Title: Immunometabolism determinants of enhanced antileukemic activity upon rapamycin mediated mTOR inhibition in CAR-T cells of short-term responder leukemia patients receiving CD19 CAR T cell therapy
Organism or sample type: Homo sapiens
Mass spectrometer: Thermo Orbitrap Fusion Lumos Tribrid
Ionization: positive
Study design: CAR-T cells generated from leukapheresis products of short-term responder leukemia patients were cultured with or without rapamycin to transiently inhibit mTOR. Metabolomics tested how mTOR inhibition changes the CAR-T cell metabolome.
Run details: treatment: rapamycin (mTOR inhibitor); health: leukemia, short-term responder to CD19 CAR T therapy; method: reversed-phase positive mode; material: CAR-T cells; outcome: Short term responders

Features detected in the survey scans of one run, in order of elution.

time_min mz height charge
1.78 459.0099 3.0e5 -
1.80 417.0696 1.1e6 1
1.80 431.0582 9.5e5 1
1.80 113.0206 8.7e5 -
1.80 142.0214 6.7e5 -
1.80 627.1099 5.8e5 1
1.80 114.0265 5.4e5 -
1.80 112.0139 5.3e5 -
1.80 242.1172 4.5e5 -
1.80 208.0441 4.3e5 -
1.80 543.9997 4.0e5 -
1.80 529.0349 3.4e5 -
1.80 393.0381 3.2e5 -
1.80 313.9870 3.0e5 -
1.80 151.0539 1.8e6 -
1.80 314.0590 1.7e6 2
1.80 140.0089 1.3e6 1
1.80 218.0352 1.0e6 -
1.80 133.0433 9.1e5 -
1.80 415.0803 7.8e5 1
1.80 147.5254 6.7e5 -
1.80 265.0343 6.2e5 1
1.80 213.0797 6.0e5 -
1.80 444.0277 5.9e5 1
1.80 445.0164 5.2e5 -
1.80 424.0151 4.3e5 -
1.80 535.0047 3.0e5 -
1.81 113.9636 1.7e6 -
1.81 215.0162 9.8e5 -
1.81 113.0202 7.2e5 -
1.81 129.0182 5.8e5 -
1.81 150.0477 5.4e5 -
1.81 205.9809 5.1e5 -
1.81 545.0068 3.2e5 -
1.82 210.0608 6.7e5 -
1.82 441.9977 6.2e5 -
1.82 276.9971 3.1e5 -
1.83 159.0333 3.5e5 -
1.84 116.9661 7.2e5 -
1.85 153.0407 3.3e5 -
1.86 140.9820 3.1e5 -
1.88 303.9581 3.9e5 -
1.89 125.9863 7.1e5 -
1.91 116.9662 7.8e5 -
1.91 130.0497 6.4e5 -
1.91 290.1349 3.5e5 -
1.92 140.9820 3.9e5 -
1.94 129.0522 3.4e5 -
1.95 208.1543 1.0e6 1
1.96 136.0756 4.1e5 -
1.98 123.0804 6.1e5 1
1.98 123.0440 4.2e5 -
1.99 335.0237 5.4e5 -
1.99 144.9822 3.0e5 -
2.00 259.0925 9.9e5 1
2.00 152.0318 9.7e5 -
2.00 227.9984 5.5e5 1
2.00 128.0192 5.4e5 -
2.00 274.9723 4.7e5 -
2.00 246.9775 4.3e5 -
2.01 229.9748 6.8e5 -
2.02 123.0440 7.7e5 1
2.02 147.0441 5.9e5 1
2.03 119.0491 5.1e5 1
2.06 128.0192 5.7e5 -
2.07 320.0911 1.0e6 1
2.07 236.9388 6.0e5 -
2.08 484.1165 6.4e5 1
2.08 137.1325 5.5e5 -
2.09 128.9508 1.1e6 -
2.09 326.0568 3.9e5 2
2.09 635.1407 2.9e5 1
2.10 125.9862 8.5e5 -
2.10 608.0888 6.0e5 -
2.11 151.0353 4.8e5 -
2.11 190.9931 3.3e5 -
2.12 405.0097 4.5e5 1
2.13 130.9664 7.0e5 -
2.13 128.0192 6.2e5 -
2.14 118.0862 1.5e6 -
2.14 116.9662 8.3e5 -
2.14 152.0473 5.5e5 -
2.16 128.9507 1.0e6 -
2.19 105.0483 7.2e5 -
2.19 104.0421 5.2e5 -
2.20 239.9866 9.5e5 -
2.20 230.9918 2.8e5 -
2.21 202.9967 1.3e6 -
2.21 263.0025 8.0e5 -
2.21 328.0328 6.7e5 -
2.21 395.9989 6.2e5 -
2.21 381.0346 5.6e5 -
2.21 274.9552 3.7e5 -
2.21 179.0166 3.6e5 -
2.21 259.0081 3.3e5 -
2.21 244.0234 3.2e5 -
2.21 151.0379 2.9e5 -
2.22 222.9839 1.7e6 1
2.22 267.0801 1.7e6 1
2.22 104.0421 1.4e6 -
